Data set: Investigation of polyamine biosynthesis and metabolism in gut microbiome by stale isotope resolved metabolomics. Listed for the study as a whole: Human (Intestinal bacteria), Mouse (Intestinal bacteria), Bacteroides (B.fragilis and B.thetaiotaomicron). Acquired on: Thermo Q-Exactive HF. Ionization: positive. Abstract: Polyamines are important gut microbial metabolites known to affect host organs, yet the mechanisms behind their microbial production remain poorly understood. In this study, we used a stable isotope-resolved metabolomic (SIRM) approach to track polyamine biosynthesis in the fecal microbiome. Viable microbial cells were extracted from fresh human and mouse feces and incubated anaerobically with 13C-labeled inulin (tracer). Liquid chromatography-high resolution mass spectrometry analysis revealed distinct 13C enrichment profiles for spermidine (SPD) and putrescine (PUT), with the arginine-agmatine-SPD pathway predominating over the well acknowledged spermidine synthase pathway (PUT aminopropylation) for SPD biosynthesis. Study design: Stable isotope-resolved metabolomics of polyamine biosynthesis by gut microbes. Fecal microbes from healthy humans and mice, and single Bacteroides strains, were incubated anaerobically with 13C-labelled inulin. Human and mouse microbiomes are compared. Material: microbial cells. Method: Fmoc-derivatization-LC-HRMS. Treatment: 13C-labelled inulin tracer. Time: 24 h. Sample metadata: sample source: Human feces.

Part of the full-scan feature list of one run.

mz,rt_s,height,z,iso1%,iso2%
128.0721,58,1.5e6,1,17,-
135.1167,58,1.3e6,-,-,-
518.9931,58,8.8e5,1,17,-
287.0182,58,6.4e5,-,-,-
152.0317,58,5.5e5,-,-,-
105.0531,58,4.7e5,-,-,-
271.1138,58,1.2e6,-,-,-
274.1238,58,1.8e6,-,-,-
210.9798,58,1.4e6,1,10,-
272.1170,59,1.8e6,-,-,-
127.0687,59,6.5e5,-,-,-
130.0498,59,2.4e6,-,-,-
128.0721,59,1.7e6,1,16,-
290.0856,59,1.2e6,1,14,-
160.0035,59,1.1e6,-,-,-
275.1271,59,9.0e5,-,-,-
846.0444,59,6.7e5,-,-,-
160.0069,59,4.9e5,-,-,-
81.0704,59,2.3e6,-,-,-
130.1226,59,7.1e5,-,-,-
136.0756,59,7.0e5,-,-,-
152.0566,59,5.1e5,-,-,-
159.9916,60,1.2e6,-,-,-
165.0544,60,6.3e5,-,-,-
149.0959,60,4.7e5,-,-,-
666.0449,60,4.7e5,-,-,-
557.9898,60,2.6e6,-,-,-
845.0415,60,2.1e6,-,-,-
283.9722,60,1.4e6,-,-,-
228.9903,60,6.4e5,-,-,-
324.9987,61,1.0e6,-,-,-
121.0648,61,5.7e5,-,-,-
81.0704,61,2.1e6,1,11,-
392.0275,61,1.7e6,1,16,-
97.0652,61,5.3e5,-,-,-
301.9827,61,2.0e6,-,-,-
530.0398,61,7.3e5,-,-,-
460.0149,61,7.2e5,-,-,-
114.0915,62,2.2e6,-,-,-
420.9809,62,1.4e6,-,-,-
370.0456,62,1.2e6,-,-,-
115.1119,62,1.2e6,-,-,-
81.0704,62,2.4e6,-,-,-
145.1221,62,5.4e5,-,-,-
136.0214,63,2.0e6,-,-,-
83.0861,63,8.1e5,-,-,-
95.0859,63,6.7e5,-,-,-
558.9929,63,5.9e5,1,23,-
121.0649,63,5.2e5,-,-,-
130.1226,63,6.7e5,-,-,-
227.9824,63,5.6e5,-,-,-
226.0199,64,6.3e5,-,-,-
204.0081,64,1.1e6,-,-,-
234.1332,65,8.8e5,-,-,-
149.0447,65,6.4e5,-,-,-
706.9983,65,4.9e5,-,-,-
80.0500,65,1.2e6,-,-,-
227.0240,65,9.5e5,-,-,-
199.0292,65,7.4e5,-,-,-
150.9881,65,5.7e5,-,-,-
214.0594,65,5.0e5,-,-,-
168.0145,65,9.7e5,1,12,10
139.1116,66,1.8e6,-,-,-
102.1280,66,1.2e6,-,-,-
261.1441,66,6.0e5,1,17,-
212.1027,66,5.4e5,-,-,-
186.1851,66,8.9e5,-,-,-
203.1388,66,8.6e5,-,-,-
444.0596,66,5.1e5,-,-,-
185.0919,67,1.9e6,1,9,-
111.1170,67,6.0e5,-,-,-
234.0846,67,1.4e6,1,9,-
195.0763,67,4.9e5,-,-,-
251.1499,67,2.4e6,1,14,-
215.1388,67,2.1e6,-,-,-
189.1232,67,1.2e6,-,-,-
199.1075,67,1.1e6,1,12,-
273.1318,67,8.3e5,1,13,-
122.0965,67,6.4e5,-,-,-
307.0508,67,5.3e5,-,-,-
86.0605,68,8.8e5,-,-,-
296.0986,68,8.6e5,1,20,-
87.0445,68,2.5e6,1,5,-
173.0782,68,8.1e5,-,-,-
339.0770,68,7.7e5,1,13,-
149.0447,68,6.3e5,-,-,-
155.0813,69,2.6e6,1,8,-
114.0915,69,2.2e6,-,-,-
135.1167,69,1.5e6,-,-,-
251.0692,69,1.3e6,1,9,-
281.0507,69,1.2e6,-,-,-
192.0241,69,9.8e5,-,-,-
282.1193,69,4.7e5,-,-,-
79.0548,69,2.1e6,-,-,-
100.0841,69,5.3e5,-,-,-
267.0770,70,2.6e6,1,12,5
217.1543,70,1.2e6,1,11,-
162.9976,70,1.0e6,-,-,-
247.1149,70,2.4e6,-,-,-
86.0605,70,2.0e6,-,-,-
